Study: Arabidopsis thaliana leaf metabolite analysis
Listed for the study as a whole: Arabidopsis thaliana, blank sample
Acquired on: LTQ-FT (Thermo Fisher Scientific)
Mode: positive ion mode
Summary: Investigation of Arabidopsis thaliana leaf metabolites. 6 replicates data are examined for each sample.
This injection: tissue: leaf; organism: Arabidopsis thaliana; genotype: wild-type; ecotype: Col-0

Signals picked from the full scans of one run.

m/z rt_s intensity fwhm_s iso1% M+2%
210.060 637 9.5e3 8 - -
423.008 638 1.7e4 24 - -
249.206 640 1.8e4 18 - -
540.946 641 9.9e3 17 - -
1101.642 641 7.1e3 11 - -
810.385 641 6.8e3 11 - -
308.021 643 2.4e4 13 - -
236.184 643 2.1e4 29 - -
215.016 643 1.6e4 6 - -
404.034 643 1.4e4 15 - -
407.043 644 1.8e4 12 - -
609.264 644 6.5e3 46 - -
437.973 645 2.8e4 20 - -
311.995 645 2.1e4 14 - -
407.031 645 1.4e4 14 - -
210.061 645 1.3e4 11 - -
309.004 645 1.2e4 18 - -
409.019 646 3.8e4 14 - -
215.017 646 1.7e4 5 - -
376.041 649 1.2e4 6 - -
616.039 650 1.4e4 16 - -
424.106 650 1.3e4 20 - -
552.051 653 1.5e4 4 - -
376.042 657 1.2e4 21 - -
609.264 658 7.3e3 43 - -
249.208 659 6.5e3 9 - -
1126.687 660 8.0e3 11 - -
307.996 661 5.4e3 15 - -
379.038 662 1.1e4 59 - -
1120.728 665 7.7e3 18 - -
1146.753 666 1.0e4 8 - -
249.206 668 1.7e4 25 - -
1126.686 672 1.2e4 11 - -
309.999 674 3.5e4 6 - -
307.085 676 9.8e3 6 - -
236.184 677 1.8e4 17 - -
249.206 679 1.8e4 11 - -
847.197 679 1.4e4 4 - -
953.430 680 1.0e4 10 - -
378.039 680 7.5e3 15 - -
235.182 685 2.0e4 8 - -
249.206 685 1.5e4 4 - -
271.188 686 1.0e4 44 - -
249.206 689 1.6e4 11 - -
236.184 695 1.9e4 28 - -
235.178 697 1.1e4 19 - -
378.039 697 8.8e3 11 - -
811.919 699 1.6e4 14 - -
611.287 700 9.1e3 30 - -
235.184 703 4.9e3 9 - -
810.387 704 7.3e3 18 - -
1141.658 705 1.1e4 24 - -
818.410 705 6.8e3 5 - -
249.206 706 1.7e4 8 - -
810.387 712 6.0e3 8 - -
249.206 713 1.8e4 7 - -
1146.751 713 9.3e3 31 - -
308.002 718 3.8e4 6 - -
810.889 718 5.1e3 13 - -
818.412 719 3.5e3 8 - -
236.184 723 2.7e4 30 - -
249.206 725 1.6e4 9 - -
953.432 726 1.4e4 11 - -
1139.651 727 3.8e4 107 71 -
540.612 727 1.8e4 13 - -
378.028 727 8.8e3 16 - -
311.995 728 2.3e4 30 - -
1124.626 728 9.0e3 43 - -
249.206 730 1.7e4 7 - -
607.264 731 7.6e3 7 - -
540.947 732 1.8e4 13 - -
268.104 732 1.8e4 5 - -
1120.726 732 1.2e4 19 - -
268.104 733 3.2e4 7 - -
309.993 733 5.6e3 13 - -
376.032 734 4.7e3 7 - -
271.188 736 9.9e3 17 - -
811.917 738 9.4e3 8 - -
378.039 741 1.1e4 13 - -
249.207 742 1.4e4 6 - -
379.038 743 1.7e4 27 - -
1141.658 743 1.3e4 9 - -
1124.625 743 9.2e3 13 - -
249.206 745 2.2e4 7 - -
372.114 745 2.1e4 8 - -
311.995 746 2.7e4 12 - -
540.612 746 1.7e4 12 - -
611.287 748 1.2e4 16 - -
311.001 748 1.3e4 15 - -
380.032 749 3.3e4 12 - -
377.041 749 2.1e4 31 - -
309.004 749 1.3e4 15 - -
609.263 749 1.2e4 40 - -
236.184 753 2.0e4 19 - -
1141.657 753 8.0e3 13 - -
380.301 754 1.8e4 6 - -
607.264 754 7.2e3 5 - -
376.042 757 1.4e4 32 - -
249.206 758 1.9e4 9 - -
249.207 759 1.1e4 5 - -
607.264 760 9.4e3 11 - -
1146.755 762 9.9e3 9 - -
236.185 764 6.4e3 16 - -
609.264 765 9.3e3 9 - -
378.039 766 9.0e3 8 - -
381.035 768 6.1e3 6 - -
311.001 770 6.2e3 5 - -
611.287 771 7.0e3 16 - -
378.028 774 4.7e3 12 - -
438.118 776 1.3e4 4 - -
311.997 776 6.0e3 6 - -
271.188 777 1.2e4 39 - -
309.993 779 5.2e3 26 - -
236.184 780 2.2e4 6 - -
249.206 781 1.9e4 12 - -
235.185 781 4.1e3 7 - -
311.995 789 2.4e4 19 - -
236.184 789 2.0e4 8 - -
1101.644 790 6.3e3 26 - -
378.028 792 5.2e3 8 - -
611.287 794 9.6e3 10 - -
610.294 796 5.2e3 7 - -
249.206 798 2.1e4 19 - -
1119.725 802 3.1e4 141 - -
342.141 802 1.5e4 7 - -
236.184 805 1.7e4 6 - -
540.946 806 1.4e4 21 - -
307.996 806 5.6e3 29 - -
249.206 807 1.6e4 25 - -
611.287 808 8.2e3 9 - -
1140.654 809 1.9e4 36 - -
1120.729 809 1.2e4 37 - -
249.207 812 1.2e4 8 - -
376.031 812 4.8e3 6 - -
351.001 813 1.1e4 13 - -
321.040 814 2.4e4 15 - -
1141.659 814 4.5e3 6 - -
323.069 815 9.8e3 11 - -
810.387 815 7.4e3 15 - -
378.028 815 4.7e3 6 - -
242.036 816 8.8e3 7 - -
483.066 818 3.7e4 14 - -
311.995 818 1.7e4 6 - -
540.612 818 1.6e4 24 104 -
349.993 819 2.1e4 16 - -
335.029 819 1.9e4 17 - -
282.155 819 1.4e4 7 - -
376.042 819 1.2e4 17 - -
378.039 819 1.0e4 23 - -
311.001 819 1.0e4 13 - -
311.995 820 2.0e4 12 - -
1146.753 820 1.4e4 16 - -
611.287 822 1.1e4 13 - -
376.031 822 6.5e3 11 - -
249.206 830 1.9e4 14 - -
953.433 831 8.8e3 6 - -
249.208 832 5.7e3 8 - -
311.996 833 1.5e4 5 - -
609.264 833 7.3e3 57 - -
534.088 834 1.8e4 5 - -
311.995 839 1.9e4 16 - -
236.184 843 1.9e4 4 - -
1125.631 843 5.0e3 7 - -
249.206 844 1.8e4 14 - -
236.184 845 1.9e4 12 - -
235.182 850 2.5e4 7 - -
379.038 850 1.6e4 77 - -
810.387 850 7.3e3 30 - -
376.031 853 4.4e3 7 - -
249.206 854 1.6e4 6 - -
325.139 854 1.2e4 6 - -
953.435 854 1.1e4 6 - -
810.888 854 6.0e3 27 - -
309.993 854 5.1e3 6 - -
311.995 857 1.9e4 33 - -
271.188 857 1.0e4 21 - -
540.946 859 7.0e3 7 - -
249.206 860 1.6e4 19 - -
398.069 860 8.7e3 6 - -
378.028 860 6.2e3 14 - -
236.184 861 2.0e4 6 - -
953.426 862 1.2e4 5 - -
312.002 862 3.5e3 8 - -
236.184 865 2.1e4 10 - -
811.389 865 5.8e3 6 - -
438.118 866 2.2e4 7 - -
311.001 866 1.1e4 33 - -
376.031 866 4.7e3 7 - -
378.039 871 1.0e4 10 - -
611.287 872 9.8e3 15 - -
398.069 873 1.0e4 6 - -
810.888 874 7.7e3 10 - -
236.184 877 2.1e4 10 - -
376.031 879 7.2e3 7 - -
810.386 879 6.8e3 7 - -
1147.753 879 5.9e3 5 - -
236.184 882 2.0e4 8 - -
309.994 882 6.2e3 10 - -
249.206 886 1.7e4 17 - -
1147.755 886 8.8e3 6 - -
